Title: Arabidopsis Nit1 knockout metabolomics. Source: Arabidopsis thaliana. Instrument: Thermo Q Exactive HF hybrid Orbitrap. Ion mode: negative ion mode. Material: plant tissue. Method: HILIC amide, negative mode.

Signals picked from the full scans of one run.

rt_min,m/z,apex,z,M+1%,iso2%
8.60,329.083,4.1e5,-,-,-
8.60,269.088,3.0e5,-,-,-
8.61,89.023,1.3e6,-,-,-
8.61,116.034,6.8e5,-,-,-
8.61,111.019,4.6e5,-,-,-
8.61,206.049,3.5e5,-,-,-
8.61,98.024,3.4e5,-,-,-
8.61,161.045,2.2e5,-,-,-
8.61,231.998,2.1e5,-,-,-
8.61,187.072,2.6e6,1,8,-
8.61,216.024,2.1e6,-,-,-
8.61,95.024,1.9e6,-,-,-
8.61,473.163,1.6e6,1,17,-
8.61,133.008,1.1e6,-,-,-
8.61,263.100,1.1e6,-,-,-
8.61,301.056,6.0e5,-,-,-
8.61,100.932,4.6e5,-,-,-
8.61,303.095,4.2e5,-,-,-
8.61,186.051,3.2e5,-,-,-
8.61,70.029,2.8e5,-,-,-
8.61,439.118,2.7e5,-,-,-
8.61,406.121,2.4e5,-,-,-
8.61,370.060,2.4e5,-,-,-
8.61,532.153,2.2e5,-,-,-
8.62,404.105,2.3e6,1,12,-
8.62,194.041,5.7e5,-,-,-
8.62,199.033,4.2e5,-,-,-
8.62,271.975,4.0e5,-,-,-
8.62,387.115,2.4e5,-,-,-
8.63,231.023,1.4e6,-,-,-
8.63,300.082,1.2e6,-,-,-
8.63,356.007,4.0e5,-,-,-
8.64,308.992,5.8e5,-,-,-
8.64,290.982,3.6e5,-,-,-
8.64,320.093,2.6e5,-,-,-
8.64,337.064,1.3e6,-,-,-
8.64,598.095,8.8e5,-,-,-
8.64,96.968,7.0e5,-,-,-
8.64,131.034,5.3e5,-,-,-
8.64,295.067,4.8e5,-,-,-
8.64,416.142,3.4e5,-,-,-
8.64,318.100,3.0e5,-,-,-
8.64,250.076,2.9e5,-,-,-
8.64,130.047,2.4e5,-,-,-
8.65,383.115,9.4e5,-,-,-
8.65,151.076,5.4e5,-,-,-
8.65,304.013,5.3e5,-,-,-
8.65,313.116,2.8e5,-,-,-
8.66,143.912,7.6e5,-,-,-
8.66,148.057,5.5e5,-,-,-
8.67,145.561,8.4e5,-,-,-
8.67,146.531,7.8e5,-,-,-
8.67,147.042,2.4e6,-,-,-
8.67,105.074,5.6e5,-,-,-
8.67,347.018,3.0e5,-,-,-
8.68,331.055,9.1e5,1,17,-
8.68,183.970,4.6e5,-,-,-
8.69,133.042,1.1e6,-,-,-
8.69,71.012,9.8e5,-,-,-
8.69,148.225,7.3e5,-,-,-
8.69,353.037,5.3e5,-,-,-
8.69,105.018,5.0e5,-,-,-
8.69,103.003,2.8e5,-,-,-
8.69,129.018,2.1e6,-,-,-
8.69,234.025,1.7e6,-,-,-
8.69,168.990,7.0e5,-,-,-
8.69,96.044,6.6e5,-,-,-
8.69,283.050,5.6e5,-,-,-
8.69,245.971,5.4e5,-,-,-
8.69,219.098,5.3e5,-,-,-
8.69,99.008,5.0e5,-,-,-
8.69,337.024,4.7e5,-,-,-
8.69,232.932,4.3e5,-,-,-
8.69,339.073,4.0e5,-,-,-
8.69,219.051,3.8e5,-,-,-
8.69,168.027,3.3e5,-,-,-
8.69,359.045,3.2e5,-,-,-
8.70,343.124,1.6e6,-,-,-
8.70,321.142,1.5e6,-,-,-
8.70,209.045,5.8e5,-,-,-
8.70,365.106,4.5e5,-,-,-
8.70,192.023,3.3e5,-,-,-
8.71,91.002,2.0e6,-,-,-
8.71,371.166,8.7e5,-,-,-
8.71,85.028,3.3e5,-,-,-
8.71,223.061,2.2e5,-,-,-
8.71,359.098,2.2e5,-,-,-
8.72,242.052,1.1e6,-,-,-
8.72,207.051,2.1e6,1,10,-
8.72,516.205,1.4e6,-,-,-
8.72,158.045,1.3e6,-,-,-
8.72,325.057,1.3e6,1,15,-
8.72,202.035,1.1e6,1,5,-
8.72,221.066,1.0e6,-,-,-
8.72,221.030,1.0e6,-,-,-
8.72,87.008,9.6e5,-,-,-
8.72,248.078,8.5e5,-,-,-
8.72,175.024,8.1e5,-,-,-
8.72,210.070,8.0e5,1,20,-
8.72,209.030,7.4e5,-,-,-
8.72,286.974,6.7e5,-,-,-
8.72,514.168,6.5e5,-,-,-
8.72,215.032,6.2e5,-,-,-
8.72,218.067,5.9e5,-,-,-
8.72,111.008,5.8e5,-,-,-
8.72,88.987,5.7e5,-,-,-
8.72,278.052,5.0e5,-,-,-
8.72,286.105,5.0e5,-,-,-
8.72,233.030,4.6e5,-,-,-
8.72,217.083,4.5e5,-,-,-
8.72,145.013,3.8e5,-,-,-
8.72,117.018,3.2e5,-,-,-
8.72,419.048,3.0e5,-,-,-
8.72,278.982,2.7e5,-,-,-
8.72,367.052,2.6e5,-,-,-
8.72,167.044,2.3e5,-,-,-
8.72,459.135,2.2e5,-,-,-
8.72,235.029,2.2e5,-,-,-
8.73,488.163,2.7e6,1,17,-
8.73,182.996,1.2e6,-,-,-
8.73,251.041,9.7e5,-,-,-
8.73,389.145,9.5e5,-,-,-
8.73,235.046,6.7e5,-,-,-
8.73,237.084,6.7e5,-,-,-
8.73,101.023,6.6e5,-,-,-
8.73,193.035,4.8e5,-,-,-
8.73,383.084,4.4e5,-,-,-
8.73,108.011,4.4e5,-,-,-
8.73,163.024,4.2e5,-,-,-
8.73,194.012,3.8e5,-,-,-
8.73,265.057,3.7e5,-,-,-
8.73,259.066,3.2e5,-,-,-
8.73,119.034,2.4e5,-,-,-
8.73,144.029,2.2e5,-,-,-
8.73,321.064,2.2e5,-,-,-
8.74,556.166,1.4e6,1,26,-
8.74,100.932,3.4e5,-,-,-
8.74,161.045,3.2e5,-,-,-
8.75,131.045,2.3e6,-,-,-
8.75,451.087,2.9e5,-,-,-
8.75,477.113,8.1e5,1,11,-
8.75,299.026,6.8e5,-,-,-
8.75,429.105,2.7e5,-,-,-
8.76,134.017,3.1e6,-,-,-
8.76,91.002,2.1e6,-,-,-
8.76,147.029,2.0e6,-,-,-
8.77,231.023,9.6e5,-,-,-
8.78,89.023,6.0e5,-,-,-
8.78,219.098,3.4e5,-,-,-
8.79,267.072,2.4e6,1,10,-
8.79,604.174,6.2e5,1,25,-
8.79,347.035,4.9e5,1,8,-
8.79,188.056,4.7e5,-,-,-
8.79,133.040,4.7e5,-,-,-
8.79,227.937,3.7e5,-,-,-
8.79,248.922,2.9e5,-,-,-
8.79,416.141,2.5e5,-,-,-
8.81,112.984,5.5e5,-,-,-
8.81,254.015,3.9e5,-,-,-
8.81,101.024,2.8e5,-,-,-
8.82,332.084,2.2e6,1,11,-
8.82,370.111,8.6e5,1,13,-
8.82,341.109,4.7e5,1,11,-
8.82,326.132,3.7e5,1,14,-
8.82,196.009,3.5e5,-,-,-
8.82,269.088,3.5e5,-,-,-
8.83,149.045,2.9e6,1,5,-
8.83,163.060,1.4e6,1,6,-
8.83,131.045,9.9e5,-,-,-
8.83,480.093,6.9e5,1,16,-
8.83,112.985,6.5e5,-,-,-
8.83,448.224,3.4e5,-,-,-
8.83,133.050,3.3e5,-,-,-
8.83,366.127,3.0e5,-,-,-
8.83,358.158,2.5e5,1,6,-
8.83,129.975,2.4e5,-,-,-
8.86,377.086,3.2e5,-,-,-
8.86,507.157,2.4e5,1,20,-
8.86,475.131,1.1e6,1,15,-
8.86,254.016,5.0e5,1,8,-
8.86,250.018,2.9e5,-,-,-
8.88,217.992,2.6e6,1,5,2
8.88,89.023,5.2e5,1,6,-
8.88,132.985,4.3e5,-,-,-
8.88,289.018,3.1e5,1,12,-
8.88,288.120,2.8e5,-,-,-
8.88,322.039,2.5e5,-,-,-
8.90,317.055,3.2e6,1,8,4
8.90,134.017,2.6e6,-,-,-
8.90,171.006,8.5e5,1,3,-
8.90,227.937,3.8e5,-,-,-
8.90,402.033,2.3e5,-,-,-
8.91,406.121,1.0e6,1,15,-
8.91,248.922,3.2e5,-,-,-
8.92,133.040,4.1e5,-,-,-
8.94,480.094,6.2e5,1,18,4
8.94,132.986,4.8e5,1,3,-
8.95,299.100,7.8e5,1,16,-
8.95,346.056,6.2e5,1,12,-
8.96,343.995,5.9e5,1,11,-
8.96,217.083,9.4e5,1,9,-
8.98,613.162,1.1e6,1,22,9
8.98,76.519,4.4e5,-,-,-
8.99,267.072,1.8e6,1,9,-
8.99,135.029,1.4e6,-,-,-
8.99,231.932,1.3e6,-,-,-
8.99,635.144,8.4e5,1,24,11
8.99,328.059,6.9e5,1,12,29
8.99,89.023,5.9e5,-,-,-
8.99,177.040,5.7e5,1,9,-
8.99,187.941,3.8e5,-,-,-
8.99,72.992,2.3e5,-,-,-
8.99,76.520,2.1e5,-,-,-
8.99,128.034,2.5e6,-,-,-
9.00,249.055,9.7e5,1,11,5
9.00,391.055,3.6e5,1,14,-
9.02,404.105,1.1e6,1,13,2
9.02,213.078,3.5e5,-,-,-
9.04,323.029,2.8e6,1,10,2
9.04,132.984,3.4e5,-,-,-
9.04,549.163,3.3e5,1,20,-
9.05,485.164,3.3e6,1,20,4
9.05,566.115,1.1e6,1,21,5
9.05,113.035,6.2e5,1,6,-
9.05,60.519,2.8e5,-,-,-
9.06,224.067,1.1e6,1,9,-
9.06,507.146,7.8e5,1,20,-
9.06,264.060,6.9e5,1,10,-
9.06,327.056,5.7e5,-,-,-
9.06,480.148,5.1e5,-,-,-
9.08,147.029,9.4e5,-,-,-
9.08,112.985,5.8e5,-,-,-
9.08,276.073,4.6e5,1,13,-
9.09,146.965,1.5e6,-,-,-
9.09,217.992,1.1e6,1,4,-
9.11,220.026,2.4e5,-,-,-
9.11,207.051,2.1e6,1,6,7
9.11,168.980,1.6e6,-,-,-
9.11,225.004,9.2e5,-,-,-
9.11,129.018,8.9e5,-,-,-
9.11,91.058,8.3e5,-,-,-
9.11,239.077,8.1e5,1,8,-
9.11,251.041,7.1e5,1,9,-
9.11,89.023,5.3e5,-,-,-
9.11,191.056,3.8e5,-,-,-
9.11,163.024,3.1e5,-,-,-
9.11,308.992,2.8e5,-,-,-
9.11,475.131,2.5e5,-,-,-
9.11,288.034,2.2e5,-,-,-
9.12,147.029,2.0e6,1,5,-
9.12,87.007,9.3e5,-,-,-
9.12,193.035,9.2e5,-,-,-
9.12,234.025,7.5e5,1,8,-
9.12,75.007,2.3e5,-,-,-
9.13,325.057,2.5e5,-,-,-
9.13,114.019,1.5e6,1,3,-
9.13,134.042,1.3e6,-,-,-
9.13,290.069,7.6e5,-,-,-
9.13,250.093,3.1e5,-,-,-
9.13,442.070,2.5e5,-,-,-
9.14,128.034,2.1e6,-,-,-
9.14,91.058,1.2e6,-,-,-
9.14,71.013,9.5e5,-,-,-
9.14,303.024,4.7e5,-,-,-
9.14,268.086,4.5e5,-,-,-
9.14,100.932,3.6e5,-,-,-
9.14,231.955,3.6e5,-,-,-
9.14,133.902,2.8e5,-,-,-
9.14,274.105,2.7e5,-,-,-
9.14,130.195,2.6e5,-,-,-
9.14,474.147,2.3e5,-,-,-
9.15,233.151,9.2e5,-,-,-
9.15,453.221,3.2e5,-,-,-
9.15,353.018,2.8e5,-,-,-
9.16,314.038,3.1e5,1,14,-
9.17,307.115,1.0e6,-,-,-
9.17,88.987,2.1e5,-,-,-
9.18,128.034,2.6e6,-,-,-
9.18,217.008,1.7e6,1,9,-
9.18,262.057,1.4e6,1,9,-
9.18,189.051,7.2e5,-,-,-
9.18,297.083,7.1e5,-,-,-
9.18,175.024,5.5e5,-,-,-
9.18,166.043,5.0e5,-,-,-
9.18,101.023,4.4e5,-,-,-
9.18,209.030,3.3e5,-,-,-
9.18,272.959,2.8e5,-,-,-
9.19,548.184,2.0e6,1,22,-
9.19,134.017,1.8e6,-,-,-
9.19,478.142,1.1e6,1,16,-
9.19,461.152,1.1e6,1,21,-
9.20,254.071,9.0e5,-,-,-
9.20,274.105,6.5e5,-,-,-
9.20,132.058,5.6e5,-,-,-
9.20,152.001,2.7e5,-,-,-
9.21,236.023,1.9e6,1,7,5
9.22,182.012,2.9e6,1,3,4
9.23,91.002,2.2e6,1,4,-
9.23,172.061,5.7e5,1,8,-
9.23,233.078,3.9e5,-,-,-
9.23,387.057,2.5e5,-,-,-
9.23,358.056,2.4e5,1,10,44
9.24,146.965,7.5e5,-,-,-
9.26,147.029,1.2e6,-,-,-
9.26,207.014,7.6e5,-,-,-
9.26,473.152,3.6e5,-,-,-
9.26,273.121,2.7e5,-,-,-
9.26,260.089,2.4e5,-,-,-
9.26,245.054,9.4e5,-,-,-
9.28,128.034,2.2e6,-,-,-
9.28,88.039,1.6e6,-,-,-
9.31,217.058,2.6e5,-,-,-
9.32,89.023,4.9e5,-,-,-
9.33,168.042,1.6e6,1,5,-
9.33,146.965,1.4e6,-,-,-
9.33,219.062,6.9e5,1,9,-
9.33,217.992,4.6e5,-,-,-
9.33,318.077,3.4e5,-,-,-
9.33,96.968,3.0e5,-,-,-
9.34,191.067,3.0e5,-,-,-
9.34,168.077,2.6e5,-,-,-
9.36,133.041,4.3e5,-,-,-
9.36,496.179,3.8e5,1,24,-
9.36,683.227,2.5e5,-,-,-
9.37,474.147,2.7e6,1,17,4
9.37,475.131,1.0e6,1,17,-
9.37,377.086,8.3e5,1,12,34
9.37,537.168,5.6e5,1,24,-
9.37,507.157,4.6e5,1,18,-
9.37,439.086,4.4e5,1,13,-
9.37,587.172,4.2e5,1,15,-
9.37,455.102,3.8e5,1,22,-
9.37,570.181,3.6e5,1,15,-
9.37,477.166,2.7e5,1,11,-
9.37,579.179,2.6e5,1,27,-
9.37,431.105,2.4e5,1,20,-
9.37,128.034,2.7e6,1,7,-
9.37,147.029,1.3e6,1,6,-
9.37,300.049,4.2e5,1,9,-
9.37,132.984,4.0e5,-,-,-
9.37,271.050,3.8e5,-,-,-
9.37,355.089,3.6e5,-,-,-
9.37,133.019,3.5e5,-,-,-
9.37,293.045,3.0e5,-,-,-
9.37,248.922,2.7e5,-,-,-
9.38,115.003,2.4e6,-,-,-
9.38,112.985,4.6e5,-,-,-
9.39,134.017,2.1e6,-,-,-
9.39,88.039,6.9e5,-,-,-
9.40,154.061,1.7e6,-,-,-
9.40,131.082,1.7e6,1,5,-
9.40,236.100,7.7e5,1,8,-
9.40,133.018,5.8e5,-,-,-
9.40,584.324,3.7e5,-,-,-
9.40,101.023,3.1e5,-,-,-
9.40,133.020,3.0e5,-,-,-
9.40,174.101,2.9e5,-,-,-
9.40,241.092,2.8e5,-,-,-
9.40,347.216,2.8e5,-,-,-
9.40,258.082,2.8e5,-,-,-
9.40,299.096,2.6e5,-,-,-
9.40,356.171,2.4e5,-,-,-
9.45,549.168,8.1e5,1,21,-
9.45,133.042,2.9e5,-,-,-
9.46,566.158,1.1e6,1,22,7
9.49,134.017,1.6e6,-,-,-
9.49,145.097,1.3e6,1,7,-
9.49,88.039,4.2e5,-,-,-
9.50,241.012,7.6e5,1,9,-
9.51,259.023,2.9e6,1,7,2
9.52,191.019,1.7e6,1,6,-
9.52,207.014,4.1e5,1,6,-
9.52,334.126,4.0e5,-,-,-
9.52,89.023,3.9e5,1,3,-
9.52,225.004,2.8e5,-,-,-
9.52,134.017,1.5e6,1,2,-
9.52,273.038,4.6e5,1,7,3
9.53,131.082,3.0e5,-,-,-
9.55,352.997,2.9e5,1,14,56
9.55,133.008,2.2e5,-,-,-
9.56,133.040,3.0e5,-,-,-
9.57,133.018,3.1e5,-,-,-
9.58,112.984,7.0e5,-,-,-
9.59,566.158,4.5e5,1,22,-
9.59,280.029,3.5e5,1,9,-
9.59,175.024,3.4e5,-,-,-
9.59,250.018,3.1e5,-,-,-
9.59,217.992,1.4e6,1,4,1
9.59,248.922,3.6e5,-,-,-
9.62,258.039,1.4e6,1,7,-
9.65,404.105,1.8e6,1,12,4
9.65,342.088,8.3e5,1,13,-
9.65,387.115,5.7e5,1,13,-
9.66,276.989,8.0e5,1,7,-
9.67,260.089,3.9e5,1,11,-
9.67,536.147,3.3e5,1,15,-
9.69,254.015,5.5e5,-,-,-
9.69,566.158,3.5e5,1,20,-
9.69,259.023,7.7e5,1,7,3
9.69,245.895,7.2e5,-,-,-
